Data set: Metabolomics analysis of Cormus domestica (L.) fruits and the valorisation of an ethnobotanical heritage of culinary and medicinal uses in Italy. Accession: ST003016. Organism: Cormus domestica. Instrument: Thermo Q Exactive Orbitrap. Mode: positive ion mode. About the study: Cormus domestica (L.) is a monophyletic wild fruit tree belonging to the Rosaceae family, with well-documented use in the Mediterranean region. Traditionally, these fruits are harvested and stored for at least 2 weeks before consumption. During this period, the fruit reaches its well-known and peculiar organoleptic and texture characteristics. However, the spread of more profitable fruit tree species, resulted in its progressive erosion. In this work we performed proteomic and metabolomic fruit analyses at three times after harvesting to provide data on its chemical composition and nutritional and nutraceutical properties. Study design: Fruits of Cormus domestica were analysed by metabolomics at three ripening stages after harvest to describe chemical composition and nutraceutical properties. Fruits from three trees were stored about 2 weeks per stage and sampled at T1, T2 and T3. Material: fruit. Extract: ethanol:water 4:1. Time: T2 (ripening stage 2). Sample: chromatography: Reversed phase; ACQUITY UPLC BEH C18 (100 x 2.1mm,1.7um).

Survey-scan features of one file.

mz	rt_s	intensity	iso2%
378.2484	376	1.7e6	-
227.1277	376	1.7e6	-
350.2171	377	4.2e6	-
484.3304	377	2.9e6	-
395.1909	377	1.8e6	-
333.1906	377	1.6e6	-
417.1429	377	1.4e6	-
356.2540	377	1.3e6	-
473.3395	377	1.0e7	-
487.2146	377	4.3e6	-
407.7921	377	3.8e6	-
417.1728	377	3.5e6	-
171.1377	377	3.1e6	-
378.2359	377	2.1e6	-
396.8012	377	6.5e6	-
217.1796	377	1.6e6	-
101.0082	377	1.3e6	-
377.1803	377	1.1e6	-
482.2592	377	1.1e6	-
77.9412	378	1.4e6	-
211.1690	378	1.4e6	-
209.1143	378	1.3e6	-
167.0225	378	1.3e6	-
724.5693	378	3.9e6	-
306.2426	378	3.3e6	-
379.2319	378	1.9e6	-
371.2156	379	8.5e6	-
75.4989	379	2.5e6	-
366.7139	379	2.1e6	-
370.7165	379	1.7e6	-
340.7827	379	1.4e6	-
769.4803	379	1.2e6	-
367.2187	379	8.6e6	-
696.5378	379	5.7e6	12
77.9427	379	4.1e6	-
75.5000	379	3.3e6	-
77.9414	379	3.1e6	-
717.4669	379	2.9e6	15
363.2440	379	2.6e6	-
114.0912	379	2.1e6	-
85.0636	379	1.9e6	-
368.7210	379	1.6e6	-
382.7283	379	1.5e6	-
78.0542	379	1.5e6	-
75.6117	379	1.3e6	-
352.2388	379	1.3e6	-
698.4852	379	2.0e6	-
369.2165	380	1.4e6	-
368.2191	380	4.4e6	-
372.2139	380	4.3e6	-
373.2136	380	3.2e6	-
396.2349	380	2.1e6	-
331.2541	380	1.1e6	-
375.2412	380	1.1e6	-
167.1038	380	5.2e6	-
235.0938	380	3.9e6	-
159.1166	380	3.5e6	-
213.1120	380	3.1e6	-
217.1197	380	1.6e6	-
393.2261	380	1.5e6	-
145.1221	380	1.2e6	-
177.1272	381	2.9e6	-
230.1386	381	1.5e6	-
143.0337	381	1.8e6	-
325.2272	382	5.7e6	-
332.2582	382	1.1e6	-
436.2173	382	4.2e6	-
311.1463	382	2.7e6	-
211.1305	382	1.4e6	-
419.1907	382	1.1e6	-
441.1727	383	6.6e6	-
401.1801	383	1.2e6	-
383.1689	383	1.1e6	-
295.1515	383	6.6e6	-
281.1721	383	3.3e6	-
143.0337	383	1.9e6	-
233.1144	383	1.4e6	-
325.1620	384	1.4e6	-
337.1619	384	1.3e6	-
209.0780	385	1.7e6	-
369.1881	385	1.6e6	-
209.1144	386	3.8e6	-
487.2146	386	2.4e6	-
281.1358	386	1.9e6	-
265.0229	386	2.9e6	-
213.1456	386	2.5e6	-
155.1428	386	1.7e6	-
293.1721	386	2.1e6	-
433.2041	386	1.9e6	-
329.2432	387	1.4e6	-
339.1412	388	2.2e6	-
479.1181	388	1.5e6	-
323.1464	388	3.0e6	-
293.1358	388	2.8e6	-
283.1539	388	1.1e6	-
173.9847	388	2.6e6	-
453.1728	388	2.3e6	-
249.1459	388	1.8e6	-
233.1172	388	1.4e6	-
209.1534	388	1.2e6	-
331.1725	388	1.2e6	-
301.1621	389	1.0e7	-
529.8816	389	8.2e6	-
518.8906	389	7.4e6	-
215.1640	389	4.0e6	-
540.8725	389	3.2e6	-
211.0937	389	2.6e6	-
165.0606	389	1.2e6	-
394.2433	389	1.4e6	-
111.1167	389	1.2e6	-
179.1429	389	1.2e6	-
123.0803	389	7.2e6	-
441.1729	389	3.1e6	-
436.2175	389	2.0e6	-
181.1222	389	1.7e6	-
609.2303	389	1.3e6	-
453.3433	390	6.8e6	-
227.1276	390	4.2e6	-
143.1065	390	1.2e6	-
464.3343	390	4.5e6	-
417.1729	390	3.4e6	-
249.1095	390	2.4e6	-
165.0883	390	1.4e6	-
239.1613	390	1.2e6	-
297.1674	390	1.1e6	-
395.1911	390	1.5e6	-
153.1272	390	6.3e6	-
163.9874	390	1.2e6	-
385.1831	390	1.1e6	-
283.1878	391	2.1e6	-
143.0337	391	1.8e6	-
327.1412	391	1.9e6	-
125.9861	392	2.2e6	-
129.0520	392	3.4e6	-
403.2300	392	2.7e6	-
183.9757	392	1.4e6	-
417.1177	392	1.2e6	-
457.2404	392	1.1e6	-
177.9806	393	1.2e6	-
401.2143	393	3.1e6	-
199.1691	393	1.1e6	-
241.2034	394	3.4e6	-
346.2222	394	1.1e6	-
159.0803	394	1.7e6	-
323.1463	394	6.5e6	-
318.1910	394	1.8e6	-
140.0680	394	1.2e6	-
381.1881	395	1.6e6	-
302.1961	395	1.2e6	-
576.4092	395	4.5e6	-
295.1515	395	4.5e6	-
213.1456	395	4.3e6	-
307.1514	395	2.3e6	-
355.1724	395	2.3e6	-
278.0810	395	1.9e6	-
90.9765	395	1.7e6	-
483.2197	395	1.5e6	-
239.1765	395	8.1e6	-
247.0625	395	7.0e6	24
259.0525	395	4.6e6	-
401.1874	395	3.6e6	59
247.1388	395	3.0e6	-
256.1430	395	2.3e6	-
346.1797	395	2.1e6	-
215.1126	395	2.0e6	-
83.0854	395	1.9e6	-
317.2265	395	1.4e6	-
315.2505	395	1.3e6	-
411.1531	395	1.2e6	-
263.1165	396	9.5e6	-
254.0572	396	4.1e6	-
393.1932	396	3.9e6	46
361.2432	396	3.4e6	11
147.1378	396	2.9e6	-
293.2686	396	2.7e6	-
405.1825	396	1.7e6	-
256.0549	396	1.4e6	-
70.0731	396	1.3e6	-
371.1209	396	1.3e6	-
317.1132	396	3.6e6	-
249.1008	396	3.2e6	-
423.7606	397	9.7e6	-
424.7615	397	5.3e6	-
99.1991	397	2.6e6	-
419.3296	397	1.8e6	-
88.0635	397	1.8e6	-
811.5694	397	1.7e6	-
441.1728	397	8.4e6	5
428.7565	397	6.6e6	-
436.2173	397	6.1e6	-
429.7558	397	3.9e6	-
809.6220	397	3.4e6	-
90.5059	397	2.6e6	-
90.5077	397	2.4e6	-
830.5508	397	2.2e6	19
88.0652	397	1.6e6	-
431.7828	397	1.2e6	-
90.6192	397	1.2e6	-
387.7969	397	1.2e6	-
90.6174	397	1.1e6	-
427.7578	397	9.8e6	-
153.1272	397	9.1e6	-
427.2574	397	2.0e6	-
397.3250	397	1.4e6	-
439.2691	397	1.2e6	-
419.1897	397	1.2e6	-
423.2571	398	1.9e6	-
430.3215	398	1.6e6	-
452.7765	398	2.1e6	-
449.7677	398	1.9e6	-
575.4325	398	3.1e6	-
383.9571	398	1.4e6	-
209.1145	399	3.4e6	-
837.6527	399	1.7e6	-
209.1534	399	3.8e6	-
403.2299	399	2.5e6	-
353.1451	399	2.1e6	-
141.1272	399	2.1e6	-
381.2483	399	1.8e6	-
299.1100	399	2.7e6	-
231.1353	399	2.2e6	-
191.1428	399	1.7e6	-
143.0337	399	1.7e6	-
137.1323	400	1.2e6	-
509.8853	400	3.3e6	-
355.1724	400	2.7e6	-
520.8762	400	2.5e6	-
237.1846	400	1.6e6	-
197.1144	400	1.1e6	-
211.1299	401	3.5e6	-
295.1878	401	3.3e6	12
207.1351	401	3.5e6	-
253.1407	401	3.0e6	-
167.1428	401	1.9e6	-
185.1534	401	1.8e6	-
269.1357	401	1.6e6	-
213.1484	401	1.4e6	-
173.9847	402	2.8e6	-
445.2404	403	1.4e6	-
293.1721	403	1.2e6	-
367.1724	403	1.1e6	-
368.1912	404	3.8e6	-
323.1463	404	3.1e6	-
293.1357	404	2.9e6	-
339.1412	404	1.4e6	-
403.2299	404	1.1e6	-
373.1466	404	6.0e6	-
231.0499	404	1.9e6	-
325.1619	404	1.3e6	-
140.0680	404	1.3e6	-
203.0486	404	1.1e6	-
331.2088	405	2.5e6	-
327.1412	405	5.2e6	-
301.1620	405	4.4e6	-
279.1565	405	2.0e6	-
162.9914	405	1.3e6	-
117.0909	406	1.5e6	-
311.1463	407	2.0e6	-
653.9565	407	1.4e6	-
642.9657	407	1.4e6	-
631.9746	407	1.4e6	-
167.1429	407	2.7e6	-
185.1534	407	2.5e6	-
283.1878	407	1.4e6	-
207.1353	408	6.7e6	-
129.0520	408	3.6e6	-
193.1194	408	1.2e6	-
196.0027	408	1.8e6	-
401.2144	408	1.3e6	-
203.0487	408	1.2e6	-
173.9847	408	3.0e6	-
577.4182	408	2.5e6	-
566.4273	408	2.4e6	-
257.1357	408	1.2e6	-
377.9539	408	1.1e6	-
277.1409	409	3.6e6	-
367.1361	409	3.1e6	-
239.1614	409	2.2e6	-
369.1880	409	1.9e6	-
381.1880	409	1.7e6	-
195.0989	409	3.4e6	-
155.1065	409	3.0e6	-
158.1538	409	2.3e6	-
453.2091	409	1.9e6	-
137.0960	409	1.5e6	-
295.1516	410	4.9e6	-
320.2583	410	1.5e6	-
255.1589	410	1.5e6	-
143.0337	410	1.8e6	-
334.2591	411	1.8e6	-
485.2990	411	3.5e6	-
475.8718	411	2.0e6	-
506.3108	411	1.7e6	-
479.8013	411	1.1e6	-
484.2998	411	5.5e6	-
480.3027	411	4.5e6	-
481.3034	411	3.0e6	-
509.3193	411	2.6e6	-
486.2981	411	2.5e6	-
486.8633	411	2.1e6	-
332.2582	411	1.5e6	-
950.7367	411	1.4e6	19
922.7060	411	1.3e6	-
103.0705	411	1.3e6	-
483.7993	411	1.1e6	-
113.3346	411	1.1e6	-
74.0599	412	1.2e6	-
476.8298	412	1.2e6	-
323.1464	413	1.1e6	-
327.1412	413	1.6e6	-
173.9847	414	3.0e6	-
162.9915	414	1.3e6	-
221.1145	414	1.1e6	-
153.1272	414	7.5e6	-
209.1534	414	1.2e6	-
143.0336	415	1.7e6	-
223.1690	415	1.4e6	-
135.1166	415	1.3e6	-
249.1458	415	1.2e6	-
263.1616	415	1.6e6	-
622.9696	416	1.3e6	-
225.1094	417	4.5e6	-
181.1222	417	3.5e6	-
277.1409	417	2.1e6	-
203.1040	417	2.0e6	-
313.1620	417	1.6e6	-
140.0680	417	1.1e6	-
239.1614	418	1.9e6	-
385.1831	418	2.0e6	-
281.1723	419	1.4e6	-
309.1671	419	1.7e6	-
357.1882	419	1.6e6	-
203.0487	419	1.2e6	-
325.1620	419	1.2e6	-
311.1464	419	5.8e6	-
369.1882	419	1.9e6	-
297.1672	419	1.6e6	-
334.2222	419	1.3e6	-
453.2092	420	3.3e6	-
355.1726	420	1.8e6	-
171.1378	420	1.5e6	-
265.1772	420	1.3e6	-
427.2300	421	4.4e6	-
173.9848	421	3.0e6	-
279.1566	421	2.1e6	-
261.2059	422	3.7e6	-
237.1457	422	2.0e6	-
225.1847	422	1.6e6	-
243.1953	422	1.3e6	-
215.1640	422	1.1e6	-
543.4054	422	1.1e6	-
528.8590	422	2.3e6	-
1040.7452	423	5.6e6	23
234.1697	423	1.6e6	-
289.0958	423	2.6e6	-
145.1222	423	1.2e6	-
250.2011	424	1.0e7	-
243.0991	424	2.5e6	-
98.9841	424	1.7e6	-
233.0911	424	1.5e6	-
241.1771	425	2.1e6	-
115.0388	426	1.5e6	-
177.0883	426	1.3e6	-
311.1464	426	2.2e6	-
425.2143	426	1.2e6	-
162.9915	427	1.4e6	-
195.1351	428	1.2e6	-
369.1882	428	2.1e6	-
211.1299	428	2.0e6	-
313.1620	428	1.8e6	-
427.2300	429	4.8e6	-
265.1409	429	2.0e6	-
115.0389	429	1.6e6	-
207.1741	429	1.3e6	-
263.1616	429	1.2e6	-
214.0894	430	3.1e6	-
236.0713	430	2.2e6	-
265.1772	430	3.2e6	-
241.1770	430	1.8e6	-
244.2058	431	4.2e6	-
283.1879	432	2.9e6	-
588.4093	432	1.5e6	-
383.2037	433	4.5e6	-
123.0803	433	4.7e6	-
239.1641	433	2.9e6	-
279.1566	433	6.2e6	-
277.1409	433	3.3e6	-
439.2300	433	2.3e6	-
385.1830	433	1.8e6	-
149.0024	433	1.2e6	-
203.0487	434	1.2e6	-
311.1829	434	1.2e6	-
217.1432	435	5.4e6	-
203.1275	435	3.0e6	-
125.0960	435	1.5e6	-
353.1933	435	1.5e6	-
318.2790	435	1.0e7	-
265.1045	437	5.1e6	-
113.0596	437	2.7e6	-
209.1507	437	1.6e6	-
